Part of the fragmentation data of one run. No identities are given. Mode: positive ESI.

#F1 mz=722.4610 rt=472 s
87.0411 | 2 / 102.0638 | 2 / 108.0836 | 4 / 175.1354 | 2 / 180.0862 | 2 / 319.1321 | 2 / 327.2265 | 2 / 349.1853 | 2 / 373.2274 | 2 / 374.2311 | 2 / 377.1847 | 3 / 407.2163 | 2 / 429.2772 | 2 / 523.3152 | 2 / 693.4568 | 6 / 693.9635 | 2 / 719.4838 | 2 / 722.4586 | 100

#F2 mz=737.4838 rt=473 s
87.0438 | 3 / 115.0753 | 3 / 117.0906 | 5 / 175.1367 | 4 / 197.1170 | 3 / 206.1438 | 2 / 233.1784 | 3 / 349.1830 | 5 / 373.2348 | 2 / 407.2228 | 2 / 699.4594 | 3 / 699.9558 | 3 / 701.4532 | 3 / 733.9533 | 5 / 734.4592 | 4 / 735.4703 | 4 / 735.9637 | 2 / 737.4826 | 100

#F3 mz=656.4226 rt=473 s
79.0635 | 1 / 103.0403 | 1 / 108.0842 | 2 / 131.0724 | 2 / 175.1350 | 2 / 233.1789 | 2 / 378.3321 | 1 / 389.2625 | 1 / 425.3146 | 1 / 612.4141 | 2 / 612.6158 | 1 / 620.4155 | 3 / 620.9085 | 2 / 627.4135 | 2 / 627.9151 | 3 / 628.4191 | 2 / 628.9291 | 2 / 656.4200 | 100

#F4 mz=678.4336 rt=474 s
87.0406 | 2 / 103.0395 | 1 / 115.0710 | 1 / 117.0903 | 1 / 157.1250 | 1 / 175.1322 | 1 / 231.0784 | 1 / 233.1739 | 1 / 351.2486 | 2 / 352.2471 | 1 / 368.2762 | 1 / 405.2072 | 1 / 579.3361 | 1 / 649.4348 | 3 / 649.9362 | 3 / 650.4307 | 1 / 667.4291 | 1 / 678.4344 | 100

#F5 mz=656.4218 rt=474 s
87.0419 | 1 / 108.0848 | 1 / 117.0929 | 1 / 157.1205 | 1 / 163.1022 | 1 / 303.1471 | 1 / 331.2111 | 1 / 362.1849 | 1 / 378.3367 | 1 / 389.2512 | 1 / 419.2285 | 1 / 620.4182 | 1 / 620.9080 | 1 / 627.4186 | 3 / 627.9199 | 1 / 628.9432 | 1 / 653.4095 | 1 / 656.4205 | 100

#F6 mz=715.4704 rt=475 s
88.0464 | 2 / 103.0401 | 2 / 117.0871 | 2 / 157.1235 | 2 / 175.1287 | 3 / 327.2272 | 3 / 373.2745 | 2 / 389.1983 | 2 / 413.9028 | 2 / 653.3991 | 2 / 675.4728 | 2 / 677.4521 | 2 / 678.4371 | 3 / 678.9259 | 3 / 709.9395 | 2 / 711.9411 | 5 / 712.4357 | 3 / 715.4723 | 100

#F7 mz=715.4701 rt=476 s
87.0419 | 5 / 103.0422 | 4 / 233.1753 | 5 / 307.1746 | 6 / 327.2287 | 5 / 373.2339 | 6 / 630.3922 | 5 / 678.4290 | 14 / 678.4589 | 5 / 678.9348 | 12 / 679.4352 | 12 / 679.9284 | 5 / 680.3855 | 4 / 680.9452 | 5 / 711.9288 | 9 / 712.4463 | 10 / 713.4484 | 6 / 715.4690 | 100

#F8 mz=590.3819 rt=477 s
174.0989 | 6 / 186.1217 | 4 / 272.1785 | 5 / 322.8675 | 5 / 386.8891 | 4 / 417.2584 | 5 / 508.4857 | 5 / 525.3509 | 4 / 525.8579 | 4 / 528.6752 | 4 / 532.6853 | 5 / 554.3699 | 53 / 554.8696 | 34 / 555.3777 | 12 / 560.0210 | 5 / 561.8525 | 7 / 564.8345 | 5 / 590.3829 | 100

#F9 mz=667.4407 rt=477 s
103.0384 | 52 / 131.0687 | 45 / 177.1311 | 33 / 191.0927 | 39 / 249.1300 | 33 / 337.2444 | 38 / 347.1729 | 60 / 405.2065 | 84 / 439.7829 | 34 / 463.2558 | 100 / 505.3202 | 45 / 521.2991 | 47 / 579.3370 | 45 / 634.4185 | 95 / 634.9053 | 60 / 638.3724 | 52 / 645.3993 | 34 / 665.9158 | 34

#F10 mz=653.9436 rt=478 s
103.0410 | 43 / 117.0922 | 24 / 147.0646 | 23 / 157.1222 | 23 / 242.9253 | 24 / 252.9162 | 23 / 351.2465 | 28 / 353.2670 | 27 / 361.1817 | 33 / 373.2266 | 24 / 389.2449 | 28 / 419.2253 | 29 / 620.9141 | 37 / 627.4164 | 61 / 627.9163 | 30 / 649.9313 | 39 / 650.4333 | 100 / 650.9315 | 59

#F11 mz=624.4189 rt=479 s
103.0400 | 7 / 289.9421 | 5 / 299.1470 | 7 / 375.1990 | 7 / 393.9673 | 7 / 433.2375 | 7 / 457.9785 | 6 / 475.9921 | 7 / 477.9918 | 10 / 491.2816 | 7 / 492.2813 | 6 / 540.0061 | 14 / 549.3260 | 14 / 558.0146 | 7 / 590.3792 | 10 / 590.8807 | 5 / 607.3602 | 6 / 622.0286 | 100

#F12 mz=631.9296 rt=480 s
157.1226 | 41 / 164.9168 | 45 / 295.6820 | 29 / 317.1551 | 37 / 327.2259 | 33 / 350.2286 | 33 / 375.2020 | 33 / 474.2861 | 28 / 491.2704 | 29 / 505.3394 | 33 / 563.3617 | 28 / 603.8304 | 29 / 605.4020 | 100 / 605.9043 | 77 / 607.0441 | 30 / 613.3621 | 28 / 628.4189 | 34 / 629.9284 | 42

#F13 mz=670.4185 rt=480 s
117.0910 | 5 / 131.0705 | 5 / 327.2262 | 5 / 405.2416 | 5 / 415.2594 | 5 / 605.3981 | 16 / 605.9969 | 6 / 611.3870 | 6 / 633.5715 | 5 / 634.4092 | 49 / 634.9053 | 32 / 635.4122 | 16 / 635.7209 | 4 / 635.9125 | 6 / 641.4042 | 6 / 667.4022 | 8 / 668.4153 | 13 / 670.4189 | 100

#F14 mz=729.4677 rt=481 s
115.0789 | 3 / 117.0905 | 4 / 163.0027 | 4 / 247.1516 | 3 / 287.1847 | 3 / 379.1668 | 3 / 455.2208 | 3 / 543.2046 | 3 / 667.4225 | 3 / 674.1260 | 3 / 678.4790 | 3 / 693.4456 | 7 / 693.9617 | 3 / 694.4713 | 3 / 694.5319 | 3 / 726.4595 | 4 / 727.4799 | 5 / 729.4682 | 100

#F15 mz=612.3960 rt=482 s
175.1366 | 2 / 331.1731 | 2 / 389.2162 | 3 / 389.2550 | 2 / 447.2928 | 2 / 478.6824 | 1 / 487.3224 | 2 / 531.2573 | 1 / 552.0311 | 2 / 576.8869 | 2 / 583.3907 | 10 / 583.8952 | 4 / 584.2999 | 1 / 584.3873 | 1 / 584.8933 | 2 / 604.5200 | 1 / 604.9453 | 2 / 612.3969 | 100

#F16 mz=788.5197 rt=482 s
108.0871 | 3 / 117.0888 | 5 / 118.0949 | 4 / 124.0819 | 2 / 144.0763 | 3 / 175.1308 | 3 / 215.1445 | 3 / 246.1432 | 2 / 389.2608 | 3 / 699.4855 | 3 / 699.9597 | 4 / 722.9718 | 2 / 751.4883 | 4 / 756.4264 | 3 / 784.9888 | 4 / 785.4810 | 5 / 786.9966 | 2 / 788.5181 | 100

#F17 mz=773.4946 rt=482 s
54.9535 | 2 / 99.0769 | 3 / 117.0935 | 4 / 151.0622 | 2 / 175.1319 | 3 / 232.0901 | 2 / 233.1754 | 3 / 371.2365 | 3 / 389.2477 | 3 / 580.4048 | 2 / 709.4428 | 2 / 740.9747 | 3 / 744.4893 | 5 / 744.9949 | 3 / 745.4843 | 3 / 751.7153 | 2 / 771.4818 | 2 / 773.4948 | 100

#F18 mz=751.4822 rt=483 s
99.0795 | 2 / 102.0679 | 2 / 102.0981 | 2 / 108.0841 | 2 / 115.0739 | 2 / 117.0906 | 2 / 175.1359 | 2 / 186.1258 | 2 / 197.1106 | 2 / 233.1716 | 2 / 343.2191 | 2 / 610.3389 | 2 / 667.3870 | 2 / 718.4568 | 2 / 722.4753 | 4 / 722.9827 | 3 / 749.9759 | 2 / 751.4822 | 100

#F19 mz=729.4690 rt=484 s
99.0800 | 2 / 108.0846 | 4 / 115.0724 | 2 / 117.0894 | 4 / 133.0875 | 2 / 157.1222 | 2 / 175.1363 | 3 / 191.0878 | 2 / 333.1487 | 2 / 389.2587 | 2 / 623.3742 | 2 / 681.4023 | 2 / 693.4249 | 2 / 700.4708 | 3 / 700.9696 | 4 / 701.4572 | 3 / 721.6731 | 2 / 729.4674 | 100

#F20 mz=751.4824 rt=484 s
79.0618 | 1 / 87.0420 | 1 / 99.0798 | 2 / 103.0786 | 1 / 117.0903 | 2 / 133.0839 | 2 / 157.1002 | 1 / 233.1741 | 3 / 273.1909 | 1 / 319.1343 | 4 / 609.3492 | 1 / 721.4702 | 1 / 722.4932 | 2 / 722.9761 | 2 / 723.9874 | 1 / 725.4267 | 2 / 748.9575 | 2 / 751.4819 | 100

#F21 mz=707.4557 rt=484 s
87.0531 | 1 / 99.0806 | 1 / 108.0832 | 2 / 115.0756 | 3 / 117.0907 | 4 / 157.1216 | 4 / 175.1323 | 3 / 222.9122 | 1 / 233.1706 | 2 / 235.1143 | 1 / 331.1998 | 2 / 347.1757 | 2 / 406.2065 | 1 / 521.2886 | 1 / 671.4401 | 3 / 678.4470 | 3 / 678.9548 | 2 / 707.4547 | 100

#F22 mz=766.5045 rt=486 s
103.0414 | 3 / 108.0838 | 3 / 186.1212 | 3 / 233.1733 | 4 / 313.1915 | 3 / 363.1680 | 3 / 389.2481 | 4 / 400.8434 | 3 / 437.1879 | 3 / 696.9227 | 3 / 729.4730 | 6 / 730.4661 | 3 / 730.9687 | 3 / 762.4756 | 3 / 762.9678 | 3 / 763.4650 | 4 / 764.5231 | 3 / 766.5037 | 100

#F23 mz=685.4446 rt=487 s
87.0435 | 2 / 108.0869 | 2 / 117.0880 | 1 / 157.1209 | 1 / 175.1338 | 1 / 209.1030 | 1 / 233.1763 | 2 / 361.1830 | 2 / 371.2401 | 1 / 389.2569 | 1 / 419.2258 | 1 / 447.2903 | 1 / 477.2726 | 2 / 487.3195 | 1 / 656.4351 | 2 / 656.9352 | 2 / 657.4393 | 1 / 685.4430 | 100

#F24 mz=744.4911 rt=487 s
108.0829 | 3 / 115.0765 | 5 / 117.0906 | 4 / 133.0828 | 3 / 175.1354 | 6 / 177.1163 | 3 / 327.2260 | 3 / 487.3195 | 2 / 537.3161 | 2 / 707.4601 | 3 / 707.9480 | 5 / 708.4510 | 3 / 740.9516 | 6 / 741.1350 | 2 / 741.4634 | 4 / 741.9736 | 2 / 742.4691 | 3 / 744.4916 | 100

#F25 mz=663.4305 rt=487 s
99.0774 | 1 / 108.0849 | 3 / 115.0741 | 2 / 117.0908 | 2 / 133.0839 | 2 / 161.0809 | 1 / 175.1337 | 2 / 233.1704 | 2 / 317.1527 | 2 / 375.1982 | 2 / 433.2366 | 2 / 434.2521 | 2 / 531.3164 | 1 / 549.3122 | 2 / 634.4253 | 3 / 634.9256 | 4 / 660.3876 | 1 / 663.4304 | 100

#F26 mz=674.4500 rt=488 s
103.0382 | 41 / 103.0736 | 25 / 117.0891 | 83 / 233.1735 | 26 / 303.1418 | 31 / 361.1790 | 67 / 389.2556 | 38 / 419.2228 | 100 / 420.2344 | 27 / 475.2403 | 39 / 477.2660 | 54 / 535.3108 | 47 / 593.3519 | 32 / 594.3469 | 34 / 651.3898 | 64 / 670.9126 | 25 / 671.4388 | 25 / 672.9189 | 24

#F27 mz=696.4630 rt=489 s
103.0384 | 55 / 115.0748 | 48 / 117.0896 | 67 / 163.0953 | 46 / 175.1316 | 60 / 313.2003 | 63 / 347.1635 | 60 / 371.2433 | 44 / 403.2292 | 47 / 463.2501 | 69 / 521.2906 | 53 / 563.3619 | 41 / 579.3336 | 62 / 637.3712 | 48 / 663.4282 | 100 / 663.9319 | 49 / 694.4285 | 50 / 694.4449 | 72

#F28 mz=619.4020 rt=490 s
99.0853 | 7 / 117.0907 | 8 / 331.9542 | 7 / 351.9585 | 16 / 393.9659 | 14 / 395.9719 | 7 / 455.9817 | 8 / 475.9905 | 8 / 477.9864 | 9 / 494.0036 | 8 / 540.0042 | 30 / 541.0099 | 9 / 558.0187 | 11 / 583.3913 | 70 / 583.8898 | 36 / 584.3889 | 20 / 602.0132 | 9 / 619.3985 | 100

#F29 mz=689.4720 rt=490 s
117.0892 | 12 / 131.0729 | 9 / 163.0990 | 6 / 371.2457 | 6 / 389.2518 | 6 / 391.2337 | 6 / 429.2907 | 6 / 508.3163 | 9 / 565.3563 | 13 / 656.4284 | 11 / 656.9384 | 9 / 681.4427 | 11 / 685.4360 | 13 / 685.9424 | 100 / 686.4420 | 74 / 686.9453 | 20 / 687.4378 | 13 / 687.9401 | 8

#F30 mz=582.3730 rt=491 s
112.0454 | 6 / 115.0777 | 7 / 175.1355 | 9 / 249.1179 | 8 / 281.1673 | 7 / 301.1447 | 14 / 313.1979 | 7 / 389.2469 | 12 / 417.2545 | 7 / 447.3043 | 8 / 481.2622 | 8 / 491.2880 | 7 / 505.3407 | 7 / 545.3560 | 8 / 553.0055 | 7 / 579.3459 | 8 / 580.0182 | 6 / 582.3770 | 100

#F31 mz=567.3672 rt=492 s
117.0912 | 13 / 151.0681 | 14 / 158.9653 | 13 / 173.0906 | 12 / 175.1297 | 13 / 175.1708 | 11 / 226.9517 | 13 / 251.0828 | 11 / 321.1286 | 11 / 327.2249 | 19 / 343.1809 | 11 / 389.2534 | 23 / 390.2630 | 18 / 462.2755 | 15 / 500.3600 | 11 / 553.3201 | 12 / 564.6739 | 11 / 567.3632 | 100

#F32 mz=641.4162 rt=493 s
87.0461 | 2 / 108.0870 | 3 / 117.0903 | 2 / 157.1225 | 3 / 175.1294 | 3 / 371.2110 | 2 / 389.2117 | 3 / 505.3153 | 3 / 551.3195 | 2 / 574.3802 | 2 / 581.7044 | 2 / 582.3869 | 2 / 586.7291 | 2 / 605.9021 | 2 / 612.4094 | 11 / 612.9119 | 5 / 613.4098 | 3 / 641.4160 | 100

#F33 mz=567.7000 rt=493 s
102.0920 | 10 / 117.0902 | 12 / 158.9674 | 9 / 186.1218 | 10 / 255.1629 | 12 / 300.8876 | 10 / 301.1424 | 12 / 327.2297 | 10 / 331.1732 | 11 / 371.2474 | 14 / 433.2749 | 9 / 481.2561 | 9 / 513.4021 | 9 / 528.3375 | 14 / 531.8022 | 10 / 565.3581 | 17 / 565.6799 | 10 / 567.6990 | 100

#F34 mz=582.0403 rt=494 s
90.9787 | 19 / 102.0699 | 22 / 117.0899 | 17 / 233.0480 | 17 / 283.2900 | 16 / 301.1431 | 24 / 323.2251 | 16 / 325.2476 | 16 / 389.2539 | 35 / 402.8507 | 19 / 403.2255 | 21 / 447.2987 | 19 / 542.8708 | 16 / 569.9729 | 23 / 579.3482 | 18 / 580.0310 | 21 / 580.3505 | 27 / 582.0415 | 100

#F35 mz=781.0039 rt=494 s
101.1005 | 2 / 117.0923 | 5 / 175.1321 | 3 / 186.1216 | 2 / 281.1760 | 2 / 367.2638 | 2 / 377.1781 | 2 / 447.2963 | 2 / 665.7952 | 2 / 697.0854 | 2 / 739.4583 | 3 / 751.4933 | 3 / 752.4836 | 3 / 775.9934 | 2 / 777.7997 | 2 / 779.0001 | 2 / 779.2419 | 2 / 781.0032 | 100

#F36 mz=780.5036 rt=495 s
99.0808 | 3 / 103.0362 | 2 / 117.0902 | 6 / 157.1184 | 2 / 159.1375 | 2 / 175.1308 | 4 / 180.0882 | 2 / 205.1376 | 2 / 233.1749 | 3 / 313.1939 | 2 / 319.1342 | 3 / 331.2065 | 2 / 505.3216 | 2 / 697.4321 | 2 / 726.4230 | 2 / 751.5057 | 3 / 752.0023 | 2 / 780.5010 | 100

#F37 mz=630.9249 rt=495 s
115.0759 | 45 / 117.0529 | 100 / 117.0905 | 46 / 135.8642 | 32 / 175.1282 | 40 / 233.1721 | 47 / 291.1787 | 47 / 313.1661 | 33 / 313.2010 | 32 / 327.2299 | 41 / 371.2414 | 41 / 389.2151 | 54 / 390.2186 | 38 / 447.2581 | 59 / 505.2959 | 87 / 563.3416 | 79 / 565.3169 | 33 / 621.3784 | 47

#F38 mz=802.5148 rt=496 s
117.0893 | 10 / 131.0717 | 3 / 186.1245 | 9 / 299.0347 | 3 / 313.2023 | 4 / 364.8350 | 3 / 371.2305 | 3 / 389.2556 | 4 / 479.2556 | 5 / 522.6274 | 3 / 653.3755 | 4 / 693.4473 | 3 / 710.9627 | 3 / 769.4761 | 4 / 769.9742 | 3 / 799.5097 | 3 / 799.9769 | 3 / 802.5148 | 100

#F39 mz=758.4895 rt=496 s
87.0424 | 2 / 103.0376 | 2 / 108.0846 | 3 / 117.0896 | 2 / 133.0852 | 1 / 157.1212 | 1 / 175.1346 | 3 / 233.1763 | 2 / 450.2390 | 1 / 565.3093 | 1 / 681.4016 | 1 / 682.4003 | 1 / 729.4850 | 2 / 729.9910 | 1 / 730.4808 | 2 / 730.9956 | 1 / 751.6542 | 1 / 758.4893 | 100

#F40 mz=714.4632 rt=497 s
87.0419 | 2 / 108.0846 | 2 / 117.0905 | 2 / 157.1218 | 2 / 166.1419 | 2 / 175.1340 | 2 / 303.1462 | 2 / 361.1828 | 3 / 419.2231 | 2 / 678.4568 | 3 / 678.9525 | 2 / 685.4640 | 2 / 685.9636 | 2 / 686.4645 | 3 / 711.4261 | 2 / 711.9620 | 2 / 712.4373 | 2 / 714.4631 | 100

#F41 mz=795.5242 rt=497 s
102.0678 | 3 / 115.0759 | 3 / 117.0927 | 4 / 151.0679 | 3 / 157.1191 | 2 / 175.1334 | 4 / 186.1244 | 3 / 233.1751 | 3 / 235.1191 | 2 / 349.1973 | 3 / 758.4841 | 7 / 791.4881 | 2 / 791.9993 | 2 / 792.4942 | 3 / 793.0115 | 2 / 793.5102 | 4 / 793.9975 | 3 / 795.5247 | 100

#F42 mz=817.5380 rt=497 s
103.0422 | 4 / 117.0900 | 6 / 176.0955 | 4 / 206.1409 | 4 / 298.8730 | 3 / 330.2137 | 4 / 347.2289 | 4 / 351.2597 | 4 / 382.6893 | 4 / 447.2924 | 4 / 495.3387 | 3 / 553.7910 | 3 / 728.4839 | 5 / 741.4713 | 4 / 748.9722 | 6 / 769.3946 | 4 / 780.4963 | 8 / 817.5369 | 100

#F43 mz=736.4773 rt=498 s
108.0852 | 1 / 115.0772 | 1 / 117.0907 | 2 / 118.0939 | 1 / 137.1076 | 1 / 175.1330 | 2 / 186.1251 | 1 / 289.1306 | 1 / 313.2016 | 1 / 347.1662 | 1 / 389.2498 | 1 / 405.2100 | 1 / 447.2914 | 1 / 463.2524 | 1 / 707.4738 | 2 / 707.9753 | 2 / 733.4743 | 1 / 736.4760 | 100

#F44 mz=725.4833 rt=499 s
103.0380 | 49 / 115.0730 | 56 / 117.0906 | 51 / 119.0727 | 27 / 175.1328 | 40 / 233.1733 | 32 / 291.2115 | 32 / 347.1675 | 29 / 389.2551 | 42 / 405.2097 | 52 / 406.2091 | 28 / 429.2821 | 28 / 463.2517 | 58 / 521.2938 | 42 / 579.3403 | 55 / 637.3715 | 100 / 695.4211 | 48 / 722.4630 | 52

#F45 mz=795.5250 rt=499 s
97.0614 | 3 / 131.0701 | 6 / 157.1001 | 3 / 233.1799 | 4 / 269.1403 | 3 / 334.1449 | 3 / 372.9291 | 4 / 417.6812 | 3 / 423.8219 | 3 / 506.3364 | 3 / 725.9590 | 3 / 758.4910 | 5 / 758.9954 | 4 / 791.9952 | 3 / 792.5006 | 4 / 793.0101 | 5 / 794.0057 | 4 / 795.5237 | 100

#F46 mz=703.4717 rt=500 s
103.0384 | 64 / 115.0741 | 33 / 117.0906 | 48 / 131.0712 | 24 / 205.1052 | 25 / 303.1483 | 22 / 361.1824 | 39 / 389.2514 | 32 / 419.2231 | 100 / 477.2647 | 72 / 535.3063 | 38 / 593.3516 | 30 / 651.3942 | 69 / 652.3957 | 29 / 670.4357 | 22 / 700.4464 | 35 / 700.9425 | 25 / 700.9552 | 22

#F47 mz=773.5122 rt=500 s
115.0471 | 2 / 117.0882 | 8 / 123.9402 | 2 / 144.0818 | 3 / 222.1413 | 2 / 298.8802 | 3 / 345.2318 | 3 / 349.2585 | 2 / 703.4509 | 3 / 736.4875 | 9 / 736.9763 | 3 / 737.4822 | 4 / 751.4645 | 2 / 769.4990 | 3 / 769.9777 | 4 / 770.9797 | 2 / 771.0517 | 3 / 773.5128 | 100

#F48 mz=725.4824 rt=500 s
103.0376 | 62 / 117.0900 | 66 / 175.1334 | 41 / 191.0928 | 37 / 233.1786 | 56 / 331.2038 | 40 / 347.1662 | 49 / 389.2560 | 43 / 405.2091 | 83 / 463.2512 | 72 / 521.2865 | 58 / 580.3401 | 34 / 692.4414 | 100 / 692.9490 | 60 / 722.4528 | 40 / 722.9478 | 60 / 723.4629 | 63 / 723.9603 | 39

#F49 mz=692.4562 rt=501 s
103.0416 | 1 / 108.0848 | 1 / 157.1220 | 1 / 175.1346 | 1 / 313.2027 | 1 / 371.2365 | 1 / 375.2056 | 2 / 389.2520 | 1 / 433.2415 | 1 / 434.2570 | 1 / 491.2944 | 1 / 549.3266 | 1 / 607.3697 | 1 / 630.4338 | 1 / 663.4490 | 4 / 663.9505 | 1 / 664.4525 | 2 / 692.4545 | 100

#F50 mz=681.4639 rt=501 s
103.0382 | 98 / 117.0909 | 55 / 161.0834 | 71 / 186.1239 | 45 / 313.2007 | 58 / 375.1964 | 96 / 389.2489 | 58 / 433.2442 | 100 / 434.2441 | 72 / 447.2862 | 43 / 491.2896 | 84 / 492.2947 | 49 / 549.3279 | 86 / 607.3683 | 78 / 608.3773 | 42 / 612.4222 | 43 / 665.4136 | 92 / 666.4102 | 57

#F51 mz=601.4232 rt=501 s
99.0810 | 32 / 115.0769 | 25 / 117.0907 | 58 / 175.1342 | 29 / 233.1737 | 29 / 313.2002 | 31 / 331.2091 | 55 / 371.2417 | 28 / 389.2507 | 100 / 404.2120 | 25 / 447.2953 | 65 / 448.2955 | 28 / 503.3262 | 24 / 505.3378 | 60 / 506.3397 | 27 / 542.3532 | 26 / 563.3806 | 65 / 599.3787 | 26

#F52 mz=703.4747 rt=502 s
103.0394 | 30 / 115.0748 | 34 / 117.0907 | 54 / 157.1208 | 31 / 205.1071 | 42 / 361.1819 | 55 / 419.2282 | 100 / 477.2763 | 83 / 535.3112 | 50 / 593.3572 | 40 / 637.4174 | 34 / 644.7621 | 39 / 651.3976 | 41 / 652.4053 | 63 / 699.9335 | 55 / 700.4456 | 37 / 700.9485 | 40 / 701.4369 | 35

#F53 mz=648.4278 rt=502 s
131.0699 | 10 / 175.1335 | 10 / 182.0825 | 7 / 295.1955 | 7 / 301.2144 | 7 / 422.8555 | 6 / 500.8306 | 7 / 584.0154 | 6 / 586.3908 | 13 / 587.0500 | 12 / 612.4164 | 97 / 612.9215 | 37 / 613.4274 | 16 / 613.9254 | 7 / 619.3946 | 7 / 645.7414 | 17 / 646.0848 | 13 / 648.4286 | 100

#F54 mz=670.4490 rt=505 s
99.0819 | 2 / 103.0412 | 2 / 157.1234 | 2 / 233.1721 | 1 / 313.1986 | 1 / 331.1762 | 3 / 349.1867 | 1 / 389.2248 | 3 / 391.2529 | 1 / 447.2719 | 1 / 448.2614 | 1 / 477.3159 | 2 / 634.9293 | 2 / 641.4418 | 7 / 641.9501 | 4 / 642.4515 | 3 / 667.4061 | 2 / 670.4494 | 100

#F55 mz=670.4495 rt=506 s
99.0820 | 1 / 117.0939 | 3 / 144.0774 | 2 / 175.1355 | 2 / 273.1708 | 2 / 331.1792 | 3 / 371.2410 | 1 / 389.2252 | 2 / 447.2719 | 2 / 447.2880 | 3 / 505.3103 | 1 / 604.4322 | 1 / 610.4111 | 2 / 610.7590 | 1 / 641.4504 | 7 / 641.9457 | 4 / 642.4536 | 2 / 670.4490 | 100

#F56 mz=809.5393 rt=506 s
99.0804 | 2 / 103.0395 | 2 / 117.0941 | 2 / 147.0660 | 2 / 175.1391 | 4 / 186.1036 | 2 / 204.1603 | 2 / 233.1788 | 3 / 309.2349 | 2 / 319.1358 | 2 / 389.2549 | 2 / 667.4045 | 2 / 776.4971 | 2 / 780.5351 | 2 / 782.0418 | 2 / 793.5670 | 2 / 802.5044 | 2 / 809.5394 | 100

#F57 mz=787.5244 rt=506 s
93.0724 | 1 / 99.0804 | 2 / 115.0842 | 1 / 117.0964 | 4 / 131.0690 | 1 / 157.1266 | 1 / 186.1331 | 2 / 215.1523 | 2 / 233.1768 | 2 / 235.1214 | 1 / 331.2162 | 1 / 333.1561 | 2 / 373.1960 | 1 / 389.2540 | 2 / 391.2069 | 2 / 758.5189 | 2 / 759.0138 | 2 / 787.5270 | 100

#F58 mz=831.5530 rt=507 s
89.0602 | 3 / 99.0813 | 4 / 115.0750 | 4 / 117.0902 | 7 / 158.1113 | 3 / 175.1378 | 4 / 215.1523 | 5 / 233.1754 | 3 / 301.2170 | 4 / 390.2747 | 4 / 447.3019 | 4 / 683.4423 | 3 / 787.5247 | 3 / 798.5082 | 4 / 799.5161 | 5 / 802.5536 | 6 / 828.5789 | 3 / 831.5501 | 100

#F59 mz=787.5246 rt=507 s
87.0466 | 2 / 108.0879 | 1 / 115.0764 | 2 / 117.0913 | 4 / 175.1391 | 2 / 176.1427 | 2 / 186.1256 | 2 / 331.2134 | 2 / 333.1616 | 2 / 347.1652 | 1 / 389.2576 | 1 / 391.2024 | 1 / 447.2997 | 2 / 507.2797 | 2 / 623.3732 | 2 / 681.4073 | 2 / 759.5219 | 2 / 787.5246 | 100

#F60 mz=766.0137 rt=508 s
108.0854 | 3 / 115.0767 | 2 / 117.0919 | 3 / 131.0725 | 2 / 157.1065 | 2 / 175.1371 | 4 / 186.1285 | 2 / 233.1764 | 3 / 255.1596 | 2 / 313.2037 | 3 / 347.1761 | 2 / 389.2589 | 3 / 447.2970 | 2 / 736.5025 | 3 / 753.4725 | 2 / 758.5128 | 2 / 763.4302 | 2 / 766.0135 | 100

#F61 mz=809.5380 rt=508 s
87.0398 | 2 / 89.0611 | 2 / 99.0809 | 2 / 131.0721 | 2 / 147.0625 | 2 / 186.1278 | 2 / 233.1815 | 2 / 255.1589 | 2 / 273.2026 | 2 / 331.2163 | 2 / 372.2528 | 2 / 389.2560 | 2 / 444.8080 | 2 / 447.3047 | 2 / 780.5209 | 4 / 781.0359 | 3 / 808.0357 | 3 / 809.5380 | 100

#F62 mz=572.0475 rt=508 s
117.0929 | 16 / 128.9563 | 8 / 133.0864 | 8 / 175.1406 | 18 / 301.2200 | 22 / 304.9057 | 8 / 313.2117 | 22 / 375.2775 | 9 / 387.2482 | 8 / 445.2822 | 8 / 447.2975 | 10 / 509.2304 | 8 / 553.3356 | 9 / 567.3456 | 10 / 569.3563 | 8 / 569.5442 | 8 / 570.3483 | 12 / 572.0446 | 100

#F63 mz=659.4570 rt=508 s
117.0569 | 49 / 117.0919 | 69 / 175.1035 | 56 / 175.1377 | 33 / 233.1792 | 41 / 313.2059 | 53 / 332.2168 | 45 / 389.2198 | 89 / 389.2516 | 75 / 447.2638 | 100 / 447.2962 | 54 / 448.2681 | 35 / 505.3075 | 60 / 506.3111 | 52 / 549.3590 | 36 / 563.3453 | 51 / 621.3931 | 52 / 635.4217 | 71

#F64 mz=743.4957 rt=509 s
99.0776 | 1 / 108.0851 | 2 / 117.0908 | 2 / 157.1232 | 1 / 175.1354 | 2 / 186.1307 | 1 / 233.1777 | 2 / 303.1421 | 1 / 361.1904 | 1 / 389.2518 | 1 / 429.2853 | 1 / 479.2713 | 1 / 651.4044 | 1 / 714.4805 | 2 / 714.9884 | 1 / 715.4890 | 1 / 741.9902 | 1 / 743.4942 | 100

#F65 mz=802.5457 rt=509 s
115.0753 | 2 / 117.0928 | 2 / 173.0973 | 2 / 175.1333 | 3 / 186.1289 | 2 / 215.1431 | 4 / 363.1997 | 3 / 389.2552 | 3 / 537.3314 | 2 / 653.4103 | 2 / 765.5064 | 3 / 766.0159 | 3 / 766.5223 | 2 / 798.5048 | 2 / 799.0175 | 3 / 799.5164 | 3 / 800.8107 | 2 / 802.5433 | 100

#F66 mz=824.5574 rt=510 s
108.0864 | 3 / 144.0858 | 3 / 175.1365 | 3 / 186.1257 | 4 / 221.1409 | 3 / 465.2617 | 3 / 537.2834 | 3 / 563.4030 | 3 / 620.0324 | 3 / 621.4291 | 4 / 635.4677 | 3 / 697.4446 | 3 / 758.5043 | 3 / 788.0277 | 3 / 821.0291 | 5 / 821.5325 | 4 / 822.0472 | 4 / 824.5585 | 100

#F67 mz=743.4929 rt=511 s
108.0846 | 1 / 115.0761 | 1 / 117.0909 | 2 / 157.1034 | 1 / 175.1340 | 1 / 233.1775 | 1 / 263.1553 | 1 / 303.1443 | 1 / 361.1900 | 1 / 389.2487 | 1 / 419.2324 | 1 / 477.2750 | 1 / 683.8009 | 1 / 709.4451 | 1 / 714.4813 | 2 / 714.9944 | 1 / 715.4901 | 1 / 743.4922 | 100

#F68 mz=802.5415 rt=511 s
115.0761 | 2 / 117.0922 | 2 / 137.0684 | 2 / 255.1589 | 3 / 447.3026 | 3 / 479.2784 | 3 / 563.3638 | 3 / 595.3701 | 3 / 646.4014 | 2 / 765.5071 | 2 / 769.4919 | 3 / 794.2598 | 2 / 798.5057 | 2 / 799.0040 | 3 / 799.5073 | 3 / 800.0317 | 2 / 800.4847 | 2 / 802.5402 | 100

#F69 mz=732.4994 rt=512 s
117.0910 | 77 / 175.1356 | 38 / 205.1108 | 51 / 303.1409 | 39 / 361.1860 | 86 / 387.2458 | 32 / 419.2252 | 43 / 477.2721 | 100 / 535.3124 | 66 / 593.3567 | 71 / 594.3826 | 42 / 651.3957 | 63 / 709.4417 | 47 / 710.4468 | 45 / 728.9672 | 52 / 729.4825 | 75 / 729.9889 | 42 / 730.4702 | 57

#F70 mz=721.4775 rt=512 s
87.0445 | 1 / 103.0412 | 1 / 108.0854 | 1 / 115.0747 | 1 / 117.0910 | 1 / 175.1326 | 1 / 317.1578 | 1 / 375.2010 | 2 / 389.2550 | 1 / 433.2456 | 1 / 447.2912 | 1 / 549.3382 | 1 / 664.1108 | 1 / 692.4713 | 2 / 693.9898 | 1 / 718.4493 | 1 / 718.8090 | 1 / 721.4766 | 100

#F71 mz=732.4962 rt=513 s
103.0385 | 46 / 117.0910 | 65 / 175.1342 | 57 / 186.1236 | 64 / 285.1378 | 48 / 331.2104 | 55 / 361.1827 | 43 / 419.2333 | 100 / 477.2658 | 69 / 535.3060 | 67 / 593.3510 | 51 / 651.3983 | 71 / 670.4564 | 71 / 709.4399 | 50 / 728.9630 | 68 / 729.4677 | 97 / 729.9651 | 44 / 730.4878 | 43

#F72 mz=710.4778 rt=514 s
108.0847 | 49 / 115.0742 | 45 / 117.0899 | 67 / 157.1137 | 45 / 175.1311 | 84 / 255.1600 | 47 / 357.1955 | 41 / 375.1992 | 45 / 433.2396 | 98 / 491.2838 | 71 / 607.3631 | 100 / 608.3664 | 40 / 649.4316 | 61 / 654.0940 | 64 / 654.4286 | 54 / 654.7588 | 43 / 665.4072 | 80 / 666.4141 | 42

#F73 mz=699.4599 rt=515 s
108.0838 | 2 / 117.0896 | 6 / 133.0871 | 3 / 175.1343 | 3 / 176.1313 | 2 / 233.1696 | 2 / 301.1372 | 3 / 331.1789 | 2 / 331.2060 | 3 / 463.2840 | 2 / 535.3374 | 3 / 639.4208 | 4 / 639.7597 | 3 / 670.4614 | 3 / 670.9520 | 2 / 671.2883 | 2 / 671.4479 | 2 / 699.4558 | 100

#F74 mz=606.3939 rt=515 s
117.0897 | 22 / 157.1236 | 7 / 175.1294 | 10 / 233.1705 | 12 / 331.2020 | 8 / 343.2134 | 8 / 389.2519 | 11 / 411.2196 | 10 / 447.2935 | 15 / 462.2753 | 8 / 491.3091 | 8 / 505.3378 | 12 / 520.3221 | 8 / 539.3010 | 9 / 551.6979 | 7 / 581.3734 | 9 / 603.7035 | 9 / 606.3903 | 100

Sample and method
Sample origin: Mus musculus
Acquired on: maXis
This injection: method: C18 reverse phase, positive ESI LC-MS/MS; treatment stage: Treatment; time: day of treatment: d4; treatment: GOS in drinking water; material: feces
